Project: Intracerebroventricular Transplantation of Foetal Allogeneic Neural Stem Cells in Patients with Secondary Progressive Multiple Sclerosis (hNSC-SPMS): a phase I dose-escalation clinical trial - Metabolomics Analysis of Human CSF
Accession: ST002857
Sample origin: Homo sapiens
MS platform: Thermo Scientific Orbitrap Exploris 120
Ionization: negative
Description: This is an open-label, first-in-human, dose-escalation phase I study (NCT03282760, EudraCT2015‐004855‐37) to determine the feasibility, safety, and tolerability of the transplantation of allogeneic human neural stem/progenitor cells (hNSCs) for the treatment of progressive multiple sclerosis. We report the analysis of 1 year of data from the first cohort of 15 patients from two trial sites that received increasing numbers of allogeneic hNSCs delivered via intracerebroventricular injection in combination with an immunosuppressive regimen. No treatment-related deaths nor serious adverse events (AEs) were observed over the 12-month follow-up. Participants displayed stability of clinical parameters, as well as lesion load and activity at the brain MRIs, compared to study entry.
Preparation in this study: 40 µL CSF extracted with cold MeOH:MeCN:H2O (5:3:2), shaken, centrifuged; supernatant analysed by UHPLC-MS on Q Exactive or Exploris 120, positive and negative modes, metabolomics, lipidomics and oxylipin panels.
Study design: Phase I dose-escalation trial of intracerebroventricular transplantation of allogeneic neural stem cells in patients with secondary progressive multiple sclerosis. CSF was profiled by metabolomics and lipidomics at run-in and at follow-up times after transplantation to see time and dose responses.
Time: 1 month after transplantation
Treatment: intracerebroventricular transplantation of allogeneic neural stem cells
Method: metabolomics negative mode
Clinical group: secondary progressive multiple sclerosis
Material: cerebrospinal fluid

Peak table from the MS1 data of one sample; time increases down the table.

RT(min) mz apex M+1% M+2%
2.62 574.0908 4.8e5 - -
2.62 248.0799 4.6e5 - -
2.62 804.1065 3.3e5 - -
2.62 600.1099 2.6e5 - -
2.62 601.1108 1.9e5 - -
2.62 473.3850 1.5e5 - -
2.62 655.0502 1.3e5 - -
2.62 403.3066 8.5e4 - -
2.62 372.0647 9.9e5 - -
2.62 389.0764 6.4e5 - -
2.62 167.0201 2.4e5 - -
2.62 865.0723 2.3e5 44 -
2.62 507.0854 1.8e5 - -
2.62 493.0693 1.2e5 - -
2.62 855.5956 9.4e4 - -
2.63 391.0194 5.3e5 27 17
2.63 467.1234 2.3e5 - -
2.63 277.2173 1.4e5 - -
2.63 786.1452 8.4e4 - -
2.63 893.1559 1.0e6 - -
2.63 895.1544 7.7e5 50 32
2.63 616.1047 6.3e5 51 31
2.63 391.3149 5.8e5 - -
2.63 449.0436 5.5e5 33 25
2.63 595.1017 5.3e5 37 28
2.63 553.1092 5.1e5 46 21
2.63 803.1065 4.5e5 - -
2.63 676.1076 3.4e5 43 31
2.63 671.0447 3.0e5 62 53
2.63 593.0796 2.8e5 - -
2.63 731.0475 2.6e5 - -
2.63 732.0476 2.0e5 - -
2.63 107.9233 1.8e5 - -
2.63 377.0039 1.7e5 - -
2.63 807.1581 1.5e5 - -
2.63 535.0987 1.4e5 - -
2.63 582.1048 1.3e5 - -
2.64 747.1350 1.3e6 - -
2.64 725.0869 1.2e6 57 70
2.64 695.3119 1.0e6 30 -
2.64 681.2963 5.9e5 49 -
2.64 753.2262 3.2e5 74 -
2.64 671.2677 2.3e5 - -
2.64 327.2330 2.3e5 - -
2.64 613.0756 1.6e5 - -
2.64 752.1059 1.5e5 - -
2.64 651.0496 1.4e5 - -
2.64 433.0121 1.4e5 - -
2.64 349.0552 1.4e5 - -
2.64 171.1391 8.4e4 - -
2.64 116.9451 6.8e4 - -
2.64 417.3220 7.7e4 - -
2.64 448.0634 1.2e6 - -
2.64 417.3406 3.1e5 - -
2.64 576.0881 3.0e5 51 -
2.64 392.3094 2.3e5 - -
2.64 537.1142 2.3e5 - -
2.64 450.0612 2.1e5 - -
2.64 701.5127 2.1e5 40 -
2.64 654.0862 1.2e5 - -
2.64 207.1058 7.1e4 - -
2.64 269.2122 6.9e4 - -
2.65 367.2618 8.8e5 - -
2.65 65.0145 4.5e5 - -
2.65 298.0464 3.8e5 - -
2.65 315.0578 3.1e5 - -
2.65 569.4972 1.3e5 - -
2.65 136.9646 8.6e4 - -
2.65 316.0573 6.9e4 - -
2.65 647.1097 1.1e6 50 78
2.65 657.1386 6.0e5 37 28
2.65 674.1285 4.2e5 44 43
2.65 377.2904 4.2e5 - -
2.65 299.0440 3.2e5 - -
2.65 136.8631 2.4e5 - -
2.65 651.1049 1.5e5 - -
2.65 611.1328 9.4e4 - -
2.65 567.0883 8.5e4 - -
2.66 537.1321 8.4e5 29 -
2.66 391.3060 7.7e5 - -
2.66 523.1164 4.4e5 - -
2.66 597.0808 2.0e5 51 -
2.66 298.1564 1.0e5 - -
2.66 725.0869 8.8e5 66 77
2.66 515.0842 2.1e5 - -
2.66 525.1123 9.6e4 - -
2.67 513.0877 4.4e5 - -
2.67 477.1109 3.2e5 - -
2.67 125.9003 1.7e5 - -
2.68 789.0351 7.4e5 - -
2.68 375.1139 3.7e5 - -
2.68 299.0809 3.4e5 - -
2.68 103.0401 3.0e5 - -
2.68 94.9807 1.5e5 - -
2.68 277.1843 1.5e5 - -
2.68 850.4905 1.5e5 - -
2.68 713.0696 1.4e5 - -
2.68 831.5951 1.4e5 - -
2.68 418.3438 1.4e5 - -
2.68 581.0497 1.3e5 - -
2.68 267.0546 1.1e5 - -
2.68 144.9235 1.0e5 - -
2.68 275.0544 9.6e4 - -
2.68 266.1513 8.2e4 - -
2.68 623.2058 1.3e6 60 29
2.68 89.0244 8.5e5 - -
2.68 374.1167 8.3e5 17 -
2.68 155.0018 8.2e5 - -
2.68 816.5760 7.1e5 47 -
2.68 239.0775 6.1e5 - -
2.68 281.0703 5.2e5 - -
2.68 127.0013 5.2e5 - -
2.68 802.5603 4.4e5 63 -
2.68 844.6068 3.6e5 41 -
2.68 868.6070 3.6e5 49 -
2.68 521.1372 3.5e5 39 -
2.68 792.5763 3.4e5 64 -
2.68 766.5394 3.3e5 65 -
2.68 128.0354 3.0e5 - -
2.68 778.5605 3.0e5 - -
2.68 140.9861 2.8e5 - -
2.68 129.0557 2.6e5 - -
2.68 790.5381 2.6e5 53 98
2.68 134.0472 2.4e5 - -
2.68 854.5914 2.2e5 57 -
2.68 716.5235 2.2e5 54 -
2.68 163.0401 2.0e5 - -
2.68 161.9136 1.7e5 - -
2.68 751.5478 1.7e5 - -
2.68 838.5597 1.5e5 - -
2.68 842.5914 1.4e5 - -
2.68 876.5052 1.2e5 - -
2.68 173.0819 1.2e5 - -
2.68 179.0562 1.2e5 - -
2.68 611.3837 1.1e5 - -
2.68 253.2174 1.1e5 - -
2.68 740.5235 1.1e5 - -
2.68 187.0976 1.1e5 - -
2.68 329.2883 1.1e5 - -
2.68 902.5221 1.1e5 - -
2.68 135.0426 1.0e5 - -
2.68 594.3753 1.0e5 - -
2.68 159.0663 8.8e4 - -
2.68 240.0771 7.5e4 - -
2.69 896.1832 1.1e6 - -
2.69 227.2017 7.1e5 20 -
2.69 792.5545 5.5e5 34 -
2.69 731.0666 5.4e5 70 49
2.69 593.1771 4.0e5 53 -
2.69 100.9336 4.0e5 - -
2.69 804.5759 4.0e5 - -
2.69 818.5919 4.0e5 51 -
2.69 315.0930 3.9e5 - -
2.69 742.5397 3.5e5 27 -
2.69 748.5282 3.3e5 - -
2.69 659.0269 2.6e5 - -
2.69 786.0540 2.4e5 62 -
2.69 776.5604 2.1e5 - -
2.69 121.0295 2.0e5 - -
2.69 391.1255 2.0e5 - -
2.69 840.5758 1.9e5 - -
2.69 171.1027 1.7e5 - -
2.69 112.9881 1.5e5 - -
2.69 126.9359 1.4e5 - -
2.69 661.0249 1.3e5 - -
2.69 149.0609 1.2e5 - -
2.69 66.0098 1.2e5 - -
2.69 378.2939 1.2e5 - -
2.69 284.2677 1.1e5 - -
2.69 844.5636 1.1e5 - -
2.69 826.5598 1.1e5 - -
2.69 351.0701 1.1e5 - -
2.69 261.9846 1.0e5 - -
2.69 168.9894 9.2e4 - -
2.69 218.8578 8.7e4 - -
2.69 282.0698 7.8e4 - -
2.69 313.1645 7.3e4 - -
2.69 143.0713 6.4e4 - -
2.69 95.9523 6.3e4 - -
2.69 431.0872 4.8e5 - -
2.70 99.9257 5.3e5 - -
2.70 463.0590 3.8e5 - -
2.70 389.0765 3.6e5 - -
2.70 359.0839 8.4e4 - -
2.70 118.9327 1.0e6 - -
2.70 300.0257 6.8e5 - -
2.70 431.0327 2.2e5 - -
2.70 167.0201 1.6e5 - -
2.71 857.0930 6.1e5 67 93
2.71 951.1243 6.1e5 - -
2.71 597.0811 2.6e5 37 -
2.71 136.8631 2.4e5 - -
2.71 595.1017 2.0e5 57 -
2.71 649.0892 1.5e5 48 72
2.71 653.0789 1.5e5 - -
2.71 825.1137 9.7e4 - -
2.71 524.0623 8.9e4 - -
2.71 702.5163 8.7e4 - -
2.71 734.0958 1.4e6 69 -
2.71 731.1210 1.4e6 56 45
